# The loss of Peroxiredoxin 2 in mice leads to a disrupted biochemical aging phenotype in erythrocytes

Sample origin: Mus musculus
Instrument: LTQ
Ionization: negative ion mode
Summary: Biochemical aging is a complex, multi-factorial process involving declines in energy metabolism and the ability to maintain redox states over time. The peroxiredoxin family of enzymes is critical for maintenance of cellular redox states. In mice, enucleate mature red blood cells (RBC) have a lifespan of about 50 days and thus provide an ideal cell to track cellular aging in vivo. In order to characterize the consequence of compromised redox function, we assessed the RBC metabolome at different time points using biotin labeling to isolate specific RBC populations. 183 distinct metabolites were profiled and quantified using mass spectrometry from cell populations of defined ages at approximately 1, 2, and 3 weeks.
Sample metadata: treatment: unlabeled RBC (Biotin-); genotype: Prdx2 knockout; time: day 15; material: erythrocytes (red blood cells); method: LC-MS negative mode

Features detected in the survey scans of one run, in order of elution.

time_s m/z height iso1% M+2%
381 460.0 4.0e3 44 -
381 502.2 3.5e3 - -
381 247.0 3.1e3 - -
381 345.8 2.7e3 - -
381 468.6 2.6e3 - -
381 420.5 2.3e3 - -
381 377.9 1.9e3 - -
381 424.7 1.9e3 - -
381 341.2 1.9e3 - -
381 394.8 1.8e3 - -
381 408.9 1.7e3 - -
381 572.7 1.5e3 - -
381 568.5 1.4e3 - -
381 824.9 1.3e3 - -
381 759.5 1.1e3 - -
381 608.5 1.1e3 - -
382 316.6 1.3e4 - -
382 120.2 7.1e3 - -
382 230.0 6.8e3 - -
382 286.5 6.4e3 - -
382 312.5 6.3e3 - -
382 210.1 4.9e3 - -
382 272.6 4.5e3 - -
382 174.3 2.8e3 - -
382 260.0 2.8e3 - -
382 456.6 2.5e3 - -
382 429.1 2.1e3 - -
382 337.1 1.8e3 - -
382 501.7 1.7e3 - -
382 628.8 1.7e3 - -
382 304.4 1.7e3 - -
382 422.6 1.6e3 - -
382 367.7 1.6e3 - -
382 606.5 1.4e3 - -
382 349.1 1.3e3 - -
382 488.4 1.1e3 - -
382 440.7 3.9e3 - -
382 434.4 2.7e3 - -
382 378.4 2.1e3 - -
382 504.4 1.9e3 - -
382 478.9 1.9e3 - -
382 575.7 1.7e3 - -
382 458.9 1.7e3 - -
382 546.7 1.6e3 - -
382 554.5 1.6e3 - -
382 448.0 1.3e3 - -
382 566.8 1.2e3 - -
382 517.7 1.1e3 - -
382 782.3 1.1e3 - -
382 378.8 3.0e3 - -
382 329.0 2.8e3 - -
382 430.8 2.2e3 - -
382 288.9 1.9e3 - -
382 389.7 1.8e3 - -
382 890.6 1.8e3 - -
382 360.5 1.5e3 - -
382 476.7 1.3e3 - -
382 583.5 1.1e3 - -
382 521.2 1.1e3 - -
382 426.7 1.1e3 - -
383 258.4 5.1e3 - -
383 111.3 4.1e3 - -
383 236.2 4.0e3 - -
383 362.6 2.0e3 - -
383 452.3 1.8e3 - -
383 532.8 1.7e3 - -
383 589.9 1.3e3 - -
383 509.7 1.3e3 - -
383 340.7 1.0e3 - -
383 364.2 9.1e3 32 -
383 314.3 6.6e3 - -
383 418.1 3.5e3 - -
383 328.7 3.4e3 - -
383 302.5 3.3e3 - -
383 438.7 2.4e3 - -
383 502.5 2.1e3 - -
383 856.8 2.0e3 - -
383 412.7 1.7e3 - -
383 522.6 1.5e3 - -
383 612.8 1.5e3 - -
383 433.5 1.4e3 - -
383 783.3 1.3e3 - -
383 292.6 1.2e3 - -
383 450.7 1.2e3 - -
384 178.2 5.7e3 - -
384 233.1 4.7e3 - -
384 350.7 2.2e3 - -
384 451.7 2.2e3 - -
384 370.7 2.0e3 - -
384 474.5 1.8e3 - -
384 480.3 1.4e3 - -
384 467.7 1.2e3 - -
384 605.2 1.0e3 - -
384 315.3 4.5e3 - -
384 399.0 2.3e3 - -
384 237.1 2.1e3 - -
384 461.9 1.7e3 - -
384 240.1 1.6e3 - -
384 545.8 1.5e3 - -
384 306.8 1.4e3 - -
384 402.7 1.4e3 - -
384 645.0 1.3e3 - -
384 469.8 1.2e3 - -
384 338.5 5.0e3 - -
384 363.4 3.6e3 - -
384 380.0 2.9e3 - -
384 429.7 2.7e3 - -
384 398.5 2.5e3 - -
384 417.4 2.3e3 - -
384 441.8 2.2e3 - -
384 447.6 1.8e3 - -
384 325.5 1.5e3 - -
384 497.7 1.5e3 - -
384 323.3 1.4e3 - -
384 353.4 1.3e3 - -
384 369.5 1.1e3 - -
384 480.9 1.1e3 - -
384 837.1 1.1e3 - -
384 473.6 1.1e3 - -
385 243.2 1.3e4 - -
385 282.5 7.7e3 - -
385 300.1 7.3e3 - -
385 273.0 5.6e3 - -
385 285.4 3.8e3 - -
385 176.2 3.8e3 - -
385 266.5 3.3e3 - -
385 415.6 1.9e3 - -
385 565.0 1.8e3 - -
385 482.6 1.7e3 - -
385 468.9 1.7e3 - -
385 475.4 1.4e3 - -
385 388.6 1.2e3 - -
385 607.6 1.1e3 - -
385 499.5 1.1e3 - -
385 258.9 1.1e4 - -
385 320.6 9.9e3 16 -
385 120.4 9.0e3 - -
385 136.2 7.1e3 - -
385 201.2 6.3e3 - -
385 301.2 5.7e3 - -
385 251.4 5.5e3 - -
385 222.2 4.9e3 - -
385 216.3 4.6e3 - -
385 245.1 4.5e3 - -
385 239.1 4.4e3 - -
385 365.3 4.3e3 18 -
385 210.3 3.3e3 - -
385 265.2 3.0e3 - -
385 524.6 2.6e3 - -
385 276.0 2.6e3 - -
385 268.3 2.6e3 - -
385 234.1 2.1e3 - -
385 460.8 2.1e3 - -
385 324.5 1.8e3 - -
385 308.2 1.4e3 - -
385 490.3 1.4e3 - -
385 463.8 1.3e3 - -
385 454.5 1.1e3 - -
386 272.4 3.7e3 - -
386 248.2 2.6e3 - -
386 307.2 1.8e3 - -
386 238.2 1.6e3 - -
386 332.6 1.5e3 - -
386 466.7 1.5e3 - -
386 509.1 1.4e3 - -
386 353.2 1.3e3 - -
386 602.0 1.1e3 - -
386 226.2 2.7e3 - -
386 416.9 1.6e3 - -
386 361.2 1.4e3 - -
387 303.5 2.3e3 - -
387 288.4 1.6e3 - -
387 516.7 1.5e3 - -
387 514.5 1.4e3 - -
387 336.1 1.3e3 - -
387 372.3 1.2e3 - -
387 401.7 1.2e3 - -
387 353.8 1.2e3 - -
387 448.8 1.2e3 - -
387 610.7 1.1e3 - -
387 325.0 1.8e3 - -
387 451.6 1.5e3 - -
387 604.4 1.4e3 - -
387 459.6 1.3e3 - -
387 446.8 1.2e3 - -
387 445.8 1.2e3 - -
387 341.4 1.2e3 - -
387 472.7 1.2e3 - -
387 623.9 1.1e3 - -
388 478.1 1.8e3 - -
388 502.4 1.7e3 - -
388 328.4 1.5e3 - -
388 527.3 1.3e3 - -
388 484.9 1.3e3 - -
388 344.7 1.2e3 - -
388 664.2 1.2e3 - -
388 827.3 1.0e3 - -
388 212.2 4.3e3 - -
388 375.7 1.5e3 - -
388 442.7 1.4e3 - -
